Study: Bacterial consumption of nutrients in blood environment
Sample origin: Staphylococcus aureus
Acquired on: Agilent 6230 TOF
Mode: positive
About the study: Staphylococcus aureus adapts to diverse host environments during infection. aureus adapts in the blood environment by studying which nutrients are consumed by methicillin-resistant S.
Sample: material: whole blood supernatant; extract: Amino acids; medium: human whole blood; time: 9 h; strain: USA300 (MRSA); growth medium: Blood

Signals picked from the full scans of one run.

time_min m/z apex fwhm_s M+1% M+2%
2.99 548.262 1.2e4 14 - -
2.99 385.348 1.2e4 108 - -
2.99 244.194 1.0e4 31 - -
2.99 369.244 9.2e3 10 - -
2.99 174.148 8.8e3 10 - -
2.99 596.276 8.4e3 101 - -
2.99 230.181 7.9e3 7 - -
3.01 297.290 1.1e4 128 - -
3.01 518.345 1.0e4 51 - -
3.01 501.376 9.3e3 131 - -
3.01 505.323 8.8e3 11 - -
3.01 542.229 7.5e3 27 - -
3.01 226.123 7.5e3 8 - -
3.03 207.114 2.5e4 11 - -
3.03 259.220 2.1e4 8 - -
3.03 305.160 1.9e4 10 - -
3.03 667.216 6.7e3 12 - -
3.04 262.184 2.8e4 603 - -
3.04 145.020 1.2e4 12 - -
3.04 524.382 9.5e3 66 - -
3.04 430.322 8.2e3 132 - -
3.04 293.175 8.0e3 25 - -
3.04 882.368 7.6e3 90 - -
3.04 136.123 7.6e3 9 - -
3.04 1172.518 7.2e3 214 74 -
3.04 636.427 7.1e3 27 - -
3.06 518.336 9.2e3 10 - -
3.08 391.212 1.6e4 20 - -
3.08 365.110 1.1e4 36 - -
3.08 397.227 9.8e3 124 - -
3.08 268.110 9.5e3 11 - -
3.08 441.253 7.9e3 11 - -
3.08 355.226 7.2e3 67 - -
3.08 636.432 7.0e3 9 - -
3.08 421.238 6.5e3 13 - -
3.09 296.143 8.6e3 39 - -
3.09 260.169 7.8e3 15 - -
3.09 539.351 7.7e3 8 - -
3.09 406.386 7.3e3 43 - -
3.09 880.284 7.1e3 141 - -
3.11 500.280 2.5e4 12 - -
3.11 243.116 2.2e4 7 - -
3.11 408.354 8.6e3 9 - -
3.13 377.189 1.3e4 22 - -
3.13 501.275 7.8e3 10 - -
3.13 352.230 6.9e3 13 - -
3.13 277.102 6.7e3 11 - -
3.14 190.096 1.6e4 32 - -
3.14 379.199 1.6e4 18 - -
3.14 499.085 1.3e4 13 - -
3.14 556.280 1.1e4 188 - -
3.14 455.123 7.4e3 11 - -
3.16 206.052 3.0e4 36 - -
3.16 206.094 1.0e4 13 - -
3.16 379.129 6.7e3 8 - -
3.18 289.148 1.1e4 10 - -
3.18 520.345 1.1e4 21 - -
3.18 423.238 6.5e3 9 - -
3.19 476.293 2.3e4 6 - -
3.19 342.333 1.2e4 24 - -
3.19 144.118 8.3e3 42 - -
3.21 237.092 1.8e4 28 - -
3.21 401.340 1.1e4 14 - -
3.21 452.391 7.7e3 8 - -
3.21 356.293 7.0e3 23 - -
3.23 388.260 1.3e4 55 - -
3.23 458.379 1.2e4 64 - -
3.23 432.286 1.1e4 47 - -
3.23 415.302 7.0e3 82 - -
3.24 149.118 9.7e3 26 - -
3.26 178.058 1.4e4 31 - -
3.26 360.887 1.1e4 52 - -
3.26 437.246 9.3e3 16 - -
3.26 539.359 7.7e3 13 - -
3.26 458.864 7.6e3 43 - -
3.28 518.351 9.0e3 47 - -
3.29 440.243 2.3e4 146 - -
3.29 336.321 1.3e4 192 - -
3.29 925.398 9.2e3 321 - -
3.31 429.324 2.2e4 168 - -
3.31 737.546 1.8e4 127 32 -
3.31 413.311 1.1e4 10 - -
3.33 190.092 9.1e3 8 - -
3.33 480.846 8.0e3 36 - -
3.33 193.155 6.8e3 9 - -
3.34 380.339 1.8e4 182 - -
3.34 381.257 1.6e4 5 - -
3.34 349.165 1.3e4 44 - -
3.34 244.191 1.1e4 15 - -
3.34 402.242 1.1e4 9 - -
3.34 248.142 7.7e3 7 - -
3.34 230.185 7.3e3 6 - -
3.36 749.297 1.3e4 339 - -
3.36 399.191 1.0e4 9 - -
3.36 157.135 9.1e3 57 - -
3.36 176.142 9.1e3 168 - -
3.36 667.214 8.2e3 15 - -
3.36 264.196 6.8e3 50 - -
3.38 223.148 9.0e3 11 - -
3.39 406.332 1.1e4 33 - -
3.39 197.154 8.8e3 40 - -
3.39 475.326 8.4e3 26 - -
3.39 355.227 6.9e3 14 - -
3.41 379.207 1.3e4 6 - -
3.41 427.244 6.8e3 9 - -
3.43 133.127 2.5e4 25 - -
3.43 305.167 1.8e4 118 - -
3.43 561.398 7.0e3 132 - -
3.44 245.100 3.2e4 10 - -
3.44 259.112 1.2e4 19 - -
3.44 449.196 7.8e3 9 - -
3.44 260.170 7.2e3 24 - -
3.44 452.380 6.9e3 7 - -
3.44 151.108 6.8e3 11 - -
3.46 318.192 3.2e4 11 - -
3.46 176.077 9.6e3 52 - -
3.46 404.253 6.6e3 14 - -
3.48 267.082 2.8e4 11 - -
3.48 382.276 2.2e4 14 - -
3.48 374.254 1.2e4 13 - -
3.48 283.058 1.0e4 6 - -
3.48 308.111 9.1e3 8 - -
3.49 422.231 2.2e4 149 36 -
3.49 243.115 1.7e4 12 - -
3.49 265.100 1.3e4 7 - -
3.49 488.362 9.9e3 147 - -
3.49 377.180 7.6e3 11 - -
3.51 399.191 9.9e3 7 - -
3.51 365.149 9.3e3 9 - -
3.53 538.374 2.0e4 24 - -
3.53 539.364 7.7e3 14 - -
3.54 197.117 1.5e4 33 - -
3.54 369.268 9.3e3 25 - -
3.54 365.111 9.0e3 7 - -
3.54 365.168 8.1e3 7 - -
3.54 149.114 7.9e3 12 - -
3.56 487.363 2.5e4 216 - -
3.56 401.341 1.4e4 23 - -
3.56 394.250 1.3e4 127 - -
3.56 174.148 8.0e3 8 - -
3.56 182.124 7.6e3 24 - -
3.58 879.282 1.4e4 199 - -
3.58 485.070 7.2e3 15 - -
3.59 350.329 2.5e4 189 - -
3.59 457.351 1.5e4 181 - -
3.59 499.085 1.4e4 15 - -
3.59 541.241 1.3e4 212 - -
3.59 386.175 1.0e4 45 - -
3.59 517.370 9.6e3 182 - -
3.59 481.272 8.9e3 20 - -
3.59 452.384 7.5e3 13 - -
3.59 882.349 7.4e3 12 - -
3.59 379.128 6.6e3 8 - -
3.61 406.339 1.6e4 12 - -
3.61 838.350 8.3e3 213 - -
3.61 230.178 7.1e3 29 - -
3.61 464.371 6.6e3 6 - -
3.63 413.316 1.4e4 23 - -
3.63 437.242 1.0e4 10 - -
3.63 342.327 8.7e3 11 - -
3.64 459.323 7.2e3 40 - -
3.66 426.215 2.3e4 126 32 -
3.66 881.362 1.5e4 199 - -
3.66 473.348 1.4e4 199 - -
3.66 453.215 1.3e4 207 - -
3.66 629.297 1.2e4 244 - -
3.66 341.265 1.0e4 85 - -
3.66 450.338 9.5e3 36 - -
3.66 293.177 7.9e3 24 - -
3.66 470.374 7.3e3 102 - -
3.68 546.403 8.1e3 162 - -
3.68 244.194 7.1e3 26 - -
3.69 174.145 7.0e3 6 - -
3.71 423.232 8.4e3 26 - -
3.71 182.120 8.3e3 16 - -
3.71 264.192 7.3e3 30 - -
3.71 477.329 7.1e3 28 - -
3.73 485.265 1.7e4 198 - -
3.73 279.214 1.3e4 133 - -
3.73 331.212 1.0e4 70 - -
3.73 262.910 9.3e3 55 - -
3.73 540.444 8.0e3 158 - -
3.73 377.189 6.8e3 10 - -
3.73 571.461 6.6e3 118 - -
3.74 85.080 1.6e4 181 - -
3.74 165.112 1.3e4 77 - -
3.74 273.172 1.3e4 112 - -
3.74 385.163 1.3e4 190 - -
3.74 172.042 9.6e3 8 - -
3.74 125.076 9.1e3 14 - -
3.74 441.252 7.5e3 22 - -
3.76 355.285 3.0e4 143 - -
3.76 142.949 1.3e4 61 - -
3.76 319.240 1.2e4 102 - -
3.76 587.550 1.2e4 112 - -
3.76 235.146 1.0e4 124 - -
3.76 280.144 8.7e3 19 - -
3.76 260.169 7.8e3 84 - -
3.76 150.061 7.2e3 7 - -
3.76 240.928 6.7e3 58 - -
